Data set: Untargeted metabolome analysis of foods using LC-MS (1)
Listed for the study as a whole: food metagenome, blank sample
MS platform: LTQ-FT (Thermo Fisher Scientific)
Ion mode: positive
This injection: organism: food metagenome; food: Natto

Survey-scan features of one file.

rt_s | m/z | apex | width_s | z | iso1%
1379 | 656.323 | 4.4e6 | 56 | 1 | 35
1402 | 217.154 | 2.0e6 | 20 | 1 | 12
1422 | 288.191 | 3.5e6 | 19 | 1 | 13
1422 | 575.376 | 1.4e6 | 16 | - | -
1446 | 458.243 | 2.5e6 | 16 | 2 | 50
1446 | 305.832 | 2.4e6 | 16 | 3 | 51
1453 | 282.119 | 1.7e6 | 20 | - | -
1461 | 543.277 | 1.9e6 | 20 | 1 | 24
1465 | 818.350 | 2.0e6 | 16 | - | -
1465 | 572.330 | 1.5e6 | 16 | 1 | 29
1469 | 166.086 | 1.5e6 | 71 | 1 | 11
1477 | 362.192 | 5.5e6 | 20 | 1 | 17
1481 | 442.265 | 4.3e6 | 20 | 1 | 22
1481 | 441.186 | 1.5e6 | 47 | 1 | 22
1489 | 589.293 | 5.3e6 | 20 | 1 | 27
1505 | 387.223 | 6.3e6 | 15 | 1 | 19
1512 | 359.228 | 2.4e6 | 19 | 1 | 16
1520 | 503.246 | 1.3e6 | 20 | - | -
1524 | 809.330 | 1.3e6 | 20 | 1 | 41
1528 | 570.324 | 3.2e6 | 27 | 1 | 32
1532 | 381.176 | 3.8e6 | 12 | - | -
1532 | 304.132 | 2.4e6 | 19 | - | -
1532 | 260.160 | 2.2e6 | 15 | - | -
1536 | 203.139 | 1.5e6 | 15 | - | -
1536 | 295.128 | 1.5e6 | 11 | - | -
1551 | 166.086 | 4.7e6 | 45 | 1 | 11
1581 | 441.186 | 2.8e6 | 23 | 1 | 24
1589 | 458.260 | 2.0e6 | 23 | - | -
1593 | 572.303 | 2.5e6 | 39 | 1 | 26
1616 | 387.271 | 2.1e6 | 23 | 1 | 18
1624 | 300.191 | 2.5e6 | 35 | 1 | 14
1632 | 630.381 | 4.7e6 | 23 | 1 | 34
1632 | 315.694 | 2.9e6 | 23 | 2 | 29
1647 | 250.136 | 3.1e6 | 27 | 2 | 27
1647 | 499.266 | 2.4e6 | 27 | 1 | 30
1655 | 260.160 | 4.4e6 | 31 | 1 | 11
1694 | 332.217 | 9.7e6 | 31 | 1 | 16
1694 | 203.139 | 3.7e6 | 35 | 1 | 9
1694 | 233.149 | 3.7e6 | 42 | 1 | 12
1713 | 444.245 | 2.2e6 | 27 | 1 | 21
